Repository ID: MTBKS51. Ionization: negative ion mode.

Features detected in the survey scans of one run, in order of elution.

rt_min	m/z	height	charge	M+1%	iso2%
6.98	146.939	1.9e1	-	-	-
6.98	178.857	4.1e0	-	-	-
6.98	206.980	1.9e1	-	-	-
6.99	144.911	5.9e0	-	-	-
6.99	128.873	4.1e0	-	-	-
6.99	163.850	4.1e0	-	-	-
7.00	187.851	1.1e1	-	-	-
7.00	180.855	3.0e0	-	-	-
7.00	163.885	3.0e0	-	-	-
7.00	610.083	2.0e0	-	-	-
7.01	218.869	1.1e1	-	-	-
7.01	178.978	1.1e1	-	-	-
7.02	127.867	9.6e0	-	-	-
7.02	112.981	4.1e0	-	-	-
7.02	184.856	2.0e0	-	-	-
7.03	217.868	1.1e1	-	-	-
7.04	145.927	1.2e1	-	-	-
7.04	118.930	1.2e1	-	-	-
7.04	205.841	6.1e0	-	-	-
7.05	101.939	7.1e0	-	-	-
7.06	118.944	6.1e0	-	-	-
7.07	206.975	2.3e1	-	-	-
7.07	135.901	9.1e0	-	-	-
7.07	137.896	2.0e0	-	-	-
7.08	100.932	2.1e1	-	-	-
7.08	114.938	1.4e1	-	-	-
7.08	160.849	9.4e0	-	-	-
7.08	130.885	3.0e0	-	-	-
7.09	162.980	1.3e1	-	-	-
7.09	977.277	2.0e0	-	-	-
7.09	571.284	2.0e0	-	-	-
7.10	622.682	3.0e0	-	-	-
7.10	126.937	2.0e0	-	-	-
7.11	124.889	3.3e0	-	-	-
7.12	134.896	1.0e1	-	-	-
7.12	225.900	6.8e0	-	-	-
7.13	145.933	1.2e1	-	-	-
7.13	178.973	1.0e1	-	-	-
7.14	440.831	4.1e0	-	-	-
7.15	206.971	1.9e1	-	-	-
